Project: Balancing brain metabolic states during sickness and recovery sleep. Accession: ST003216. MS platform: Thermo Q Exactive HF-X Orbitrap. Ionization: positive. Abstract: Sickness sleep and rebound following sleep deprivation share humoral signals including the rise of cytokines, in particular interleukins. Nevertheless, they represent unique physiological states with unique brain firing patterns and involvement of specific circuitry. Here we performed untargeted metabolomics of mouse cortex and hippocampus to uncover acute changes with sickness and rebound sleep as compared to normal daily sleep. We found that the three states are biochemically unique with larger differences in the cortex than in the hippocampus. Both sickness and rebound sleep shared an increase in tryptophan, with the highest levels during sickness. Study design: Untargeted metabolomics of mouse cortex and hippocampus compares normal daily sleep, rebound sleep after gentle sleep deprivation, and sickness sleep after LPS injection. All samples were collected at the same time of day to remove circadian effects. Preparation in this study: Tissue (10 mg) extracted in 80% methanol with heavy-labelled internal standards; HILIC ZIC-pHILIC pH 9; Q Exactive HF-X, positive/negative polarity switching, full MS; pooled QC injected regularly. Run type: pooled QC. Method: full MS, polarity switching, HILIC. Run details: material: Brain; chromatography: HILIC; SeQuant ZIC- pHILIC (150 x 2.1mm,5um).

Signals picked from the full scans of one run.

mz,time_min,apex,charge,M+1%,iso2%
71.3237,1.57,2.1e6,-,-,-
435.2469,1.57,1.6e6,-,-,-
432.2506,1.57,1.4e6,-,-,-
276.2318,1.57,1.4e6,-,-,-
285.6933,1.57,1.3e6,-,-,-
263.2365,1.57,1.3e6,-,-,-
570.5911,1.57,1.2e6,-,-,-
81.0698,1.57,1.1e6,-,-,-
714.6035,1.57,1.1e6,-,-,-
211.1688,1.57,7.9e5,-,-,-
99.0439,1.57,7.8e5,-,-,-
294.2423,1.57,6.7e5,-,-,-
729.5890,1.59,5.7e6,1,52,-
268.1901,1.59,5.0e6,1,27,-
731.6052,1.59,4.9e6,1,56,-
316.2114,1.59,3.6e6,-,-,-
265.2521,1.59,2.3e6,-,-,-
254.2473,1.59,1.5e6,-,-,-
484.2298,1.59,1.2e6,-,-,-
703.5735,1.59,1.1e6,-,-,-
566.5690,1.59,1.0e6,-,-,-
622.4068,1.59,8.9e5,-,-,-
284.2825,1.61,5.3e6,-,-,-
200.2006,1.61,2.7e6,-,-,-
228.2318,1.61,2.5e6,-,-,-
464.3129,1.61,2.1e6,-,-,-
284.3115,1.61,2.1e6,-,-,-
260.1853,1.61,2.0e6,-,-,-
594.3756,1.61,1.3e6,-,-,-
83.0490,1.61,1.0e6,-,-,-
111.0803,1.61,9.4e5,-,-,-
95.0490,1.61,8.2e5,-,-,-
170.1538,1.61,7.4e5,-,-,-
214.2163,1.61,7.1e5,-,-,-
203.1063,1.61,6.5e5,-,-,-
151.1116,1.61,6.0e5,-,-,-
230.2111,1.63,3.6e6,-,-,-
123.0803,1.63,1.3e6,-,-,-
153.0908,1.63,1.3e6,-,-,-
123.1166,1.63,1.1e6,-,-,-
530.3233,1.63,1.1e6,-,-,-
115.0752,1.63,1.1e6,-,-,-
149.0595,1.63,8.5e5,-,-,-
278.1517,1.63,6.3e5,-,-,-
188.1643,1.65,4.8e6,-,-,-
502.2917,1.65,4.1e6,1,31,-
214.1798,1.65,3.0e6,-,-,-
742.6351,1.65,2.1e6,1,48,-
97.0647,1.65,1.6e6,-,-,-
280.2633,1.65,1.4e6,-,-,-
476.3058,1.65,1.1e6,-,-,-
225.1482,1.65,8.8e5,-,-,-
480.3076,1.67,3.1e6,-,-,-
441.2072,1.67,2.1e6,1,30,-
550.3856,1.67,1.6e6,-,-,-
133.1010,1.67,8.6e5,-,-,-
212.1641,1.67,7.4e5,-,-,-
139.1116,1.67,6.7e5,-,-,-
465.3161,1.67,5.0e5,-,-,-
200.1642,1.69,1.8e6,-,-,-
428.3724,1.69,1.4e6,-,-,-
186.1487,1.69,1.2e6,-,-,-
169.0857,1.69,1.1e6,-,-,-
274.2007,1.69,1.0e6,-,-,-
292.1748,1.69,1.0e6,-,-,-
109.0647,1.69,8.0e5,-,-,-
183.1014,1.69,7.3e5,-,-,-
216.0685,1.69,6.7e5,-,-,-
608.3910,1.69,5.6e5,-,-,-
388.2533,1.70,4.6e6,1,16,-
448.3411,1.70,2.9e6,-,-,-
432.2792,1.70,2.2e6,-,-,-
424.3413,1.70,1.8e6,-,-,-
358.2063,1.70,1.7e6,-,-,-
198.1850,1.70,1.5e6,-,-,-
402.2325,1.70,1.2e6,-,-,-
438.2970,1.70,1.1e6,-,-,-
260.2217,1.70,9.4e5,-,-,-
290.1589,1.70,6.4e5,-,-,-
156.1381,1.72,3.9e6,-,-,-
220.1094,1.72,3.4e6,-,-,-
568.3387,1.72,3.3e6,1,33,-
109.1010,1.72,2.7e6,-,-,-
473.2638,1.72,1.3e6,-,-,-
158.1538,1.72,1.1e6,-,-,-
155.1065,1.72,1.1e6,-,-,-
278.1595,1.72,7.2e5,-,-,-
282.9057,1.72,5.3e5,-,-,-
284.3053,1.74,4.6e6,-,-,-
135.1014,1.74,2.9e6,-,-,-
327.2007,1.74,2.1e6,-,-,-
122.0962,1.74,1.8e6,-,-,-
360.0600,1.74,1.4e6,-,-,-
253.1542,1.74,9.6e5,-,-,-
398.3257,1.76,5.5e6,1,25,-
256.1304,1.76,3.0e6,-,-,-
520.3392,1.76,2.9e6,1,37,-
184.0731,1.76,2.2e6,-,-,-
314.1803,1.76,1.8e6,-,-,-
232.1903,1.76,1.1e6,-,-,-
